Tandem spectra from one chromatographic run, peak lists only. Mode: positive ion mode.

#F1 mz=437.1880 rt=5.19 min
MZ  height %
70.0294  1
183.1280  1
229.1369  1
303.1066  3
375.1895  3
397.1729  27
398.1761  6
415.1848  6
416.1890  1
437.1871  100

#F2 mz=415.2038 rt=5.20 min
MZ  height %
91.0221  5
107.0555  10
117.0417  3
119.0570  100
120.0607  10
133.0382  2
135.0536  10

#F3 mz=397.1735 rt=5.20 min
MZ  height %
70.0291  4
110.0407  2
112.0570  2
120.0540  2
129.0760  4
136.0501  2
205.1088  2
371.2332  2
375.1912  5
397.1728  100

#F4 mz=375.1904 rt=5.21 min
MZ  height %
179.0309  11
211.0598  18
302.1214  8
319.1251  10
343.1629  76
344.1660  21
358.1868  100
359.1901  29
360.1866  7
375.1902  84

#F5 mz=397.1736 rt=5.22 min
MZ  height %
86.0634  2
110.0419  3
119.0560  2
129.0766  2
130.9743  3
148.9881  3
213.0349  4
358.1851  2
375.1889  3
397.1725  100

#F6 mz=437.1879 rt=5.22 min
MZ  height %
211.1267  3
229.1375  3
303.1077  4
375.1908  5
397.1730  72
398.1765  16
399.1714  3
415.1855  15
416.1888  3
437.1871  100

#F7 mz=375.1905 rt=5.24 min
MZ  height %
179.0308  11
211.0600  19
302.1216  8
319.1247  11
343.1630  79
344.1662  22
358.1870  100
359.1901  30
360.1873  7
375.1902  87

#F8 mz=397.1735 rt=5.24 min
MZ  height %
70.0308  2
86.0633  3
95.0537  2
116.0429  2
120.0525  3
130.9741  2
159.0720  3
197.0731  2
286.1353  3
397.1732  100

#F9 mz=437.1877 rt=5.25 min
MZ  height %
70.0301  5
110.0413  6
183.1269  5
229.1374  7
375.1885  8
397.1731  100
398.1745  20
415.1865  17
416.1895  6
437.1879  61

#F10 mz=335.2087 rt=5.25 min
MZ  height %
110.0404  6
120.0508  7
129.0771  4
130.9743  7
177.0647  11
216.1078  4
278.1151  5
306.1072  5
333.1894  12
335.2081  100

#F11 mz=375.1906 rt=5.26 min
MZ  height %
179.0309  11
211.0596  19
302.1213  8
319.1245  11
343.1630  77
344.1663  22
358.1870  100
359.1902  28
360.1877  6
375.1901  89

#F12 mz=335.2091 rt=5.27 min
MZ  height %
70.0285  3
86.0615  3
128.0311  3
129.0745  3
130.9762  3
137.0301  4
177.0644  7
296.2461  3
333.1847  3
335.2089  100

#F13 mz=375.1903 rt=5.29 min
MZ  height %
179.0307  11
211.0599  21
302.1199  7
319.1250  11
343.1624  77
344.1662  20
358.1869  100
359.1897  28
360.1881  7
375.1895  90

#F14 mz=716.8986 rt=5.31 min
MZ  height %
86.0636  51
129.0749  41
176.0155  89
201.1034  46
219.0623  34
229.1008  32
247.0591  100
286.1281  24
318.0997  27
433.1309  36

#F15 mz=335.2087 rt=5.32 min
MZ  height %
86.0637  6
110.0453  5
133.0388  4
191.1201  5
205.1047  4
294.2281  6
333.1928  7
335.2085  100

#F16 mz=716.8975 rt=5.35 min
MZ  height %
86.0641  41
129.0752  48
155.0460  32
176.0161  85
201.1032  43
229.1007  29
247.0583  100
284.1466  34
286.1256  30
433.1336  49

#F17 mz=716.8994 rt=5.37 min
MZ  height %
86.0636  55
129.0751  46
176.0154  100
201.1022  55
219.0614  26
229.1001  33
247.0591  85
286.1276  41
318.1018  28
433.1321  31

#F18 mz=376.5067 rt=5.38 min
MZ  height %
120.0530  13
129.0739  15
130.9725  11
148.9858  9
211.0605  31
319.1225  18
343.1631  41
344.1685  10
358.1874  100
359.1917  28

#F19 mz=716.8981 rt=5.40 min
MZ  height %
86.0637  46
129.0745  40
176.0158  100
201.1036  43
219.0623  21
229.1008  22
247.0568  60
286.1273  27
318.0995  29
433.1351  31

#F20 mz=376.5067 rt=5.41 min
MZ  height %
84.0478  9
129.0735  17
155.0594  9
211.0613  20
255.2156  19
263.1193  9
319.1243  16
343.1615  23
358.1872  100
359.1922  14

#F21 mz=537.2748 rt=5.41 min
MZ  height %
129.0740  16
136.0496  18
169.1114  13
226.1370  14
263.1237  48
443.1712  11
461.1822  100
462.1881  29
479.1945  36
535.3212  14

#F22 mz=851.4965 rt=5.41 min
MZ  height %
169.1112  46
183.1280  35
211.1231  28
231.1530  55
338.1248  44
360.1813  25
409.2031  45
437.1941  100
441.3026  39
550.2839  35

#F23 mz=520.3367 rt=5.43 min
MZ  height %
86.0630  5
104.0764  14
124.9725  9
184.0518  100
185.0551  8
258.0940  2
337.2595  3
502.3297  4
503.3224  2
520.3350  12

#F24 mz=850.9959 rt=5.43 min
MZ  height %
169.1113  54
211.1252  30
231.1515  44
338.1230  32
341.1698  19
409.2001  41
437.1933  100
438.1994  26
441.3008  21
550.2825  28

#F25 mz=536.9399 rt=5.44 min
MZ  height %
70.0293  7
84.0476  7
169.1106  12
263.1232  22
443.1724  15
461.1824  100
462.1867  13
479.1948  30
480.1932  7
535.3141  7

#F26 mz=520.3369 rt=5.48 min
MZ  height %
86.0636  5
104.0767  26
105.0801  2
110.0420  2
124.9716  7
184.0522  100
185.0545  8
502.3270  3
517.3268  2
520.3354  14

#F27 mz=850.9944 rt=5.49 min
MZ  height %
169.1110  45
183.1275  28
211.1221  20
231.1532  59
338.1240  44
409.2016  52
437.1946  100
438.1976  20
441.3000  32
550.2839  25

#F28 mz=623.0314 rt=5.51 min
MZ  height %
331.9434  12
393.9633  23
413.9702  14
415.9665  14
455.9828  20
475.9888  23
477.9847  38
540.0034  100
558.0143  34
623.0317  79

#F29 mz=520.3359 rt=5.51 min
MZ  height %
86.0628  9
104.0774  26
124.9707  7
184.0521  100
185.0548  7
189.0658  7
337.2639  4
502.3268  4
517.3169  7
520.3406  11

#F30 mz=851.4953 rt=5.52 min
MZ  height %
169.1111  41
183.1282  42
211.1249  28
231.1540  77
338.1248  39
409.2007  59
437.1961  100
438.1981  31
441.3015  65
550.2807  37

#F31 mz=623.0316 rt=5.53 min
MZ  height %
331.9427  15
393.9627  26
413.9704  16
415.9653  16
455.9819  22
475.9890  25
477.9850  41
540.0034  100
558.0150  34
623.0312  79

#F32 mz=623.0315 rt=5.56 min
MZ  height %
331.9435  14
393.9629  23
413.9706  16
415.9655  14
455.9819  21
475.9894  23
477.9851  39
540.0039  100
558.0151  32
623.0322  78

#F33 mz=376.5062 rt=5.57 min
MZ  height %
84.0485  8
129.0745  13
154.9866  15
211.0570  8
255.2160  100
256.2239  9
318.2274  25
343.1595  21
358.1869  41
374.3171  10

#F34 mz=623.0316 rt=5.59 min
MZ  height %
331.9436  15
393.9630  27
413.9703  18
415.9665  15
455.9831  21
475.9896  24
477.9853  42
540.0035  100
558.0153  34
623.0312  78

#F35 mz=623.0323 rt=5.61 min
MZ  height %
331.9437  13
393.9630  26
413.9702  16
415.9662  15
455.9824  21
475.9888  24
477.9853  39
540.0037  100
558.0142  36
623.0314  84

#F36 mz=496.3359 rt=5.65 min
MZ  height %
86.0623  10
104.0766  19
105.0031  5
124.9722  11
136.0498  4
184.0518  100
185.0543  5
258.0970  4
313.2611  6
496.3357  8

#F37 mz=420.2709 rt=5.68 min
MZ  height %
70.0303  16
95.0532  12
106.9851  17
119.9842  19
130.9743  33
148.9861  14
179.0159  100
196.0413  17
312.2415  40
344.2125  15

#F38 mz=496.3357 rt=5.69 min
MZ  height %
70.0293  6
86.0629  6
104.0767  15
105.0035  42
124.9722  12
127.0595  5
155.0556  7
184.0520  100
313.2619  6
496.3401  10

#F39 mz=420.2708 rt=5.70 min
MZ  height %
119.9831  21
129.0745  10
130.9737  12
148.9889  17
179.0154  100
180.0191  9
196.0431  17
299.2473  9
312.2401  28
344.2175  16

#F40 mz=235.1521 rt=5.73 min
MZ  height %
110.0415  11
123.0159  12
135.0560  8
148.9873  5
163.0550  11
179.0852  100
180.0911  6
181.0934  6
219.1199  8
235.1517  81

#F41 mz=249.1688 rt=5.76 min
MZ  height %
91.0218  6
120.0522  15
124.0588  19
131.0567  6
137.0327  27
148.0607  8
175.0896  8
193.1018  100
194.1059  7
249.1682  30

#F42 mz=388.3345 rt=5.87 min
MZ  height %
88.0438  5
95.0528  3
114.0620  12
132.0749  63
133.0769  7
150.0871  6
283.2494  100
284.2534  24
285.2539  3
388.3329  12

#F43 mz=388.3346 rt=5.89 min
MZ  height %
84.0473  3
88.0436  3
114.0621  13
132.0751  66
133.0799  4
150.0873  6
225.0253  2
283.2496  100
284.2523  23
388.3348  9

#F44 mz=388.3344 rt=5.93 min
MZ  height %
88.0418  5
114.0616  9
132.0752  66
133.0782  4
150.0871  7
225.0248  17
283.2495  100
284.2525  19
299.0514  7
388.3358  13

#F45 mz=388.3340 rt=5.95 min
MZ  height %
114.0623  9
132.0757  60
149.0206  12
207.0125  17
223.0458  28
225.0255  61
226.0269  17
283.2503  100
284.2518  24
299.0502  28

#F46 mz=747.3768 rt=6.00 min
MZ  height %
211.0614  3
517.2717  3
520.2985  2
537.2981  3
538.3087  2
568.2811  3
691.3121  3
730.3732  3
731.3730  3
747.3774  100

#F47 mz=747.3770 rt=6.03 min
MZ  height %
194.9849  3
195.0640  3
211.0565  4
263.1252  4
353.1445  2
537.3004  5
568.2783  4
691.3145  3
730.3698  3
747.3772  100

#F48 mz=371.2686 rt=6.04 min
MZ  height %
110.0411  3
117.0380  2
121.0381  2
131.0578  2
138.9969  3
157.0768  3
350.1650  2
358.1691  11
368.4196  5
371.2676  100

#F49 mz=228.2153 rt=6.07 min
MZ  height %
86.0271  4
88.0434  12
100.0443  4
102.0602  12
125.0451  8
148.0617  4
181.0737  7
183.0661  6
228.2141  100

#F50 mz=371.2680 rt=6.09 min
MZ  height %
109.0724  6
117.0414  4
119.0561  7
153.0805  4
283.2498  31
284.2601  7
358.1853  5
368.4211  5
369.4256  4
371.2682  100

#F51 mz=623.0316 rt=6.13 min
MZ  height %
331.9428  14
393.9629  23
413.9698  16
415.9668  14
455.9829  21
475.9889  24
477.9854  40
540.0043  100
558.0150  35
623.0317  80

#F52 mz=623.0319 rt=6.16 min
MZ  height %
331.9436  13
393.9630  23
413.9698  15
415.9660  14
455.9823  21
475.9893  24
477.9848  39
540.0037  100
558.0150  32
623.0312  78

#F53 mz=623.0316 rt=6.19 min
MZ  height %
331.9437  14
393.9631  25
413.9701  15
415.9657  15
455.9827  20
475.9892  25
477.9846  41
540.0036  100
558.0146  32
623.0319  74

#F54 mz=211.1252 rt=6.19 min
MZ  height %
70.0296  65
86.0635  19
98.0283  100
114.0616  20
138.1017  65
153.0416  17
154.0493  74
155.1300  18
183.1276  46
211.1250  76

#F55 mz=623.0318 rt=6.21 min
MZ  height %
331.9438  13
393.9634  23
413.9701  14
415.9658  14
455.9823  21
475.9892  23
477.9851  39
540.0037  100
558.0143  34
623.0316  79

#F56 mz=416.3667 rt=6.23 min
MZ  height %
283.2512  11
284.2555  3
297.2662  100
298.2700  27
416.3642  5

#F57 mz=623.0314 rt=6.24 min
MZ  height %
331.9435  14
393.9631  25
413.9704  16
415.9654  14
455.9828  21
475.9896  26
477.9854  38
540.0042  100
558.0148  33
623.0319  78

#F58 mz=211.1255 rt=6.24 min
MZ  height %
70.0291  73
86.0625  22
98.0284  100
114.0622  31
138.1013  89
153.0419  21
154.0491  94
155.1318  17
183.1288  50
211.1254  68

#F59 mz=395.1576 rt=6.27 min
MZ  height %
128.0820  3
145.0751  5
285.2302  4
302.2316  3
393.2102  5
395.1577  100

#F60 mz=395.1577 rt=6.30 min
MZ  height %
86.0279  4
109.0735  5
119.0612  5
136.0497  4
145.0766  13
146.0762  4
159.0912  4
241.1151  5
362.2542  4
395.1585  100

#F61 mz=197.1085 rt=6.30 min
MZ  height %
70.0287  50
72.0452  15
98.0298  66
124.0847  43
141.1121  12
153.0422  26
154.0492  100
155.0522  7
169.1106  29
197.1086  30

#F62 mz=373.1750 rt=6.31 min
MZ  height %
86.0272  19
117.0411  30
119.0569  58
131.0592  17
138.9955  9
145.0760  100
146.0793  11
159.0931  55
185.1108  8
195.0629  22

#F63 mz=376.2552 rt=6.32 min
MZ  height %
86.0270  18
117.0414  28
119.0570  58
120.0605  7
131.0593  15
145.0758  100
146.0796  16
159.0928  50
160.0966  7
185.1113  7

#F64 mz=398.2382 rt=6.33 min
MZ  height %
70.0289  1
84.0089  1
129.0725  2
283.2507  5
285.2358  2
340.3546  2
395.1571  4
396.1603  7
396.2295  2
398.2370  100

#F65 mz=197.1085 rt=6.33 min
MZ  height %
70.0294  28
72.0456  13
98.0287  74
100.0440  11
124.0848  56
137.0440  10
153.0408  11
154.0492  100
169.1102  23
197.1094  29

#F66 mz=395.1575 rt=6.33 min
MZ  height %
86.0256  10
105.0397  9
117.0411  10
119.0576  50
120.0585  10
136.0511  10
145.0756  100
146.0801  10
159.0938  30
395.1576  79

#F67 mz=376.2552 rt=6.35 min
MZ  height %
86.0272  21
117.0413  24
119.0571  67
120.0603  7
131.0586  16
145.0757  100
146.0790  15
159.0928  44
185.1111  5
376.2531  5

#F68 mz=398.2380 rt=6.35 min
MZ  height %
84.0469  1
169.0778  1
283.2482  5
285.2253  1
395.1517  1
396.1544  1
396.2239  3
398.2378  100

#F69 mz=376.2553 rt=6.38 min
MZ  height %
86.0266  18
117.0412  27
119.0572  80
120.0601  10
131.0592  15
145.0758  100
146.0794  12
159.0932  45
160.0957  8
376.2555  7

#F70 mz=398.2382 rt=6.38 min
MZ  height %
84.0466  1
136.0541  1
159.0923  2
171.0933  2
254.1404  2
283.2494  6
396.2155  2
398.2375  100

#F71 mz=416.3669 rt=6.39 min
MZ  height %
88.0424  5
114.0627  8
132.0751  81
133.0778  10
150.0885  6
283.2508  15
297.2688  8
311.2826  100
312.2851  32
416.3644  17

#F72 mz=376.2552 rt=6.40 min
MZ  height %
86.0266  19
117.0412  33
119.0572  100
120.0606  12
131.0586  16
145.0759  95
146.0798  14
159.0928  56
204.1554  9
376.2555  10

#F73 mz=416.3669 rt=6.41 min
MZ  height %
88.0431  3
114.0628  8
132.0750  85
133.0772  7
150.0874  5
283.2511  4
311.2824  100
312.2853  26
313.2904  3
416.3650  18

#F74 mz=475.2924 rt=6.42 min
MZ  height %
147.0922  3
251.0309  100
252.0339  16
253.0388  2
269.0439  3
307.0969  82
308.1015  20
363.1628  62
364.1667  18
419.2239  3

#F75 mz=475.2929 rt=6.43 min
MZ  height %
147.0930  3
251.0313  100
252.0342  13
269.0435  3
307.0973  74
308.1003  16
309.1036  2
363.1632  57
364.1664  17
419.2263  2

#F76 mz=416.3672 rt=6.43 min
MZ  height %
88.0428  5
114.0626  12
132.0751  74
133.0785  6
150.0888  7
251.0309  5
297.2663  4
311.2828  100
312.2864  25
416.3652  19

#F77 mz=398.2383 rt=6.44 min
MZ  height %
119.0560  5
131.0583  14
159.0916  6
174.9910  8
283.2490  15
297.2619  5
398.2382  100

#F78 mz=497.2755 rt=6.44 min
MZ  height %
105.0396  3
132.0738  3
150.0881  2
212.0410  4
230.0538  6
235.0320  2
311.2805  2
441.2112  37
442.2145  11
497.2745  100

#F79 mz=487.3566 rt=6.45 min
MZ  height %
165.0668  5
211.0601  14
229.1366  3
251.0364  3
307.0972  6
319.0953  2
363.1622  6
375.1642  2
485.1044  3
487.3569  100

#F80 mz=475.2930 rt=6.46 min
MZ  height %
251.0312  100
252.0349  16
269.0414  2
307.0971  82
308.1016  18
363.1633  55
364.1660  19
419.2293  2

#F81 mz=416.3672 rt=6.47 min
MZ  height %
88.0431  6
114.0630  12
132.0754  80
133.0783  8
150.0874  6
251.0325  10
283.2507  3
311.2829  100
312.2867  25
416.3689  16

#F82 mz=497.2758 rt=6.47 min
MZ  height %
76.9735  1
127.0618  1
155.0536  2
159.0945  1
309.1058  1
385.1508  3
441.2113  34
442.2170  9
443.2210  2
497.2753  100

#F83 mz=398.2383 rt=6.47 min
MZ  height %
120.0525  11
131.0573  11
157.0760  6
159.0924  8
171.0920  7
283.2481  10
285.2261  8
398.2373  100

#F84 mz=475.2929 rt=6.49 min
MZ  height %
147.0923  2
251.0311  100
252.0345  16
269.0439  2
307.0974  75
308.1007  18
363.1632  54
364.1657  16
365.1705  3
419.2260  3

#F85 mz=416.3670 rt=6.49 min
MZ  height %
88.0443  4
114.0623  7
132.0748  73
133.0792  7
150.0878  6
251.0322  6
311.2826  100
312.2864  25
313.2904  3
416.3668  16

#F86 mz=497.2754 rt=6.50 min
MZ  height %
105.0396  2
195.0612  4
229.1353  3
441.2112  35
442.2166  13
443.2188  4
494.3526  2
495.4331  3
497.2758  100

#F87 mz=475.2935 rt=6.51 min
MZ  height %
147.0924  3
251.0310  100
252.0352  15
253.0370  3
307.0969  84
308.1019  18
325.1071  2
363.1627  53
364.1646  14
419.2331  2

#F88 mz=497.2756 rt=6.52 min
MZ  height %
105.0048  5
105.0382  4
155.0562  5
195.0629  11
251.1344  3
385.1476  4
441.2091  37
442.2156  9
459.2225  3
497.2775  100

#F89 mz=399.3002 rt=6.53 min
MZ  height %
86.0251  3
119.0574  3
131.0565  3
136.0474  2
143.0595  2
159.0927  3
171.0953  3
283.2511  5
297.2705  3
399.3001  100

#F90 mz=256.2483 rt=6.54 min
MZ  height %
74.0259  2
88.0429  10
95.0541  2
102.0597  11
116.0783  4
130.0967  5
172.1508  3
186.1623  2
200.1798  3
256.2482  100

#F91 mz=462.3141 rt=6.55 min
MZ  height %
211.1256  2
223.0459  2
225.0235  3
238.0515  2
299.0483  2
350.1831  20
351.1891  7
352.1972  3
462.3129  100

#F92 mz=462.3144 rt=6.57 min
MZ  height %
193.0629  1
211.1311  1
225.0274  2
238.0516  3
299.0509  2
333.1586  1
350.1828  12
351.1889  6
352.1997  2
462.3141  100

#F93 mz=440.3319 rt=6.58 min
MZ  height %
109.0345  12
137.0336  12
152.0459  100
153.0470  10
154.0628  14
180.0437  74
181.0281  23
181.0460  16
183.1280  11
229.1372  18

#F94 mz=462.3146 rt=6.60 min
MZ  height %
211.1223  1
225.0275  1
238.0513  1
281.0375  1
299.0454  1
301.0531  1
333.1645  1
350.1840  10
351.1889  5
462.3134  100

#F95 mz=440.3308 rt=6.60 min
MZ  height %
109.0347  22
137.0322  12
152.0460  100
153.0309  10
153.0482  14
154.0620  16
180.0439  91
181.0300  21
183.1273  16
229.1364  16

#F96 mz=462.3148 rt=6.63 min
MZ  height %
171.1137  2
225.0254  2
238.0555  1
299.0558  1
333.1576  2
350.1832  15
351.1899  3
352.1978  1
462.3142  100

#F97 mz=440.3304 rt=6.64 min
MZ  height %
109.0347  15
152.0460  100
153.0485  13
154.0622  7
180.0434  80
181.0274  21
182.0595  10
183.1290  18
229.1371  17
326.1932  7

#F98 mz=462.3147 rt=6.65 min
MZ  height %
171.1161  4
225.0248  4
226.0259  2
299.0516  3
350.1833  14
351.1859  2
459.3516  3
462.3138  100

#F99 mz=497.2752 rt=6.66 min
MZ  height %
89.0260  3
105.0032  16
106.0080  4
120.0499  3
155.0574  2
441.2113  32
442.2138  13
495.2945  2
495.4407  3
497.2745  100

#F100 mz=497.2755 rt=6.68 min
MZ  height %
89.0272  4
105.0030  13
106.0069  4
133.0594  2
309.1118  3
385.1413  3
441.2112  28
442.2137  8
459.2296  3
497.2742  100

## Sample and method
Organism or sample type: Staphylococcus sp.
Mass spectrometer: impact HD
Preparation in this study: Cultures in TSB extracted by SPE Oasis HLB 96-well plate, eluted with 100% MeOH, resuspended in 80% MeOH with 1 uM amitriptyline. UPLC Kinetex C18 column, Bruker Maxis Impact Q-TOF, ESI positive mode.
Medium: TSB
Extract: SPE HLB, 100% MeOH elution
Material: culture extract of skin isolate
Setting: human skin isolate
Title: Human Skin Microbiome Isolates
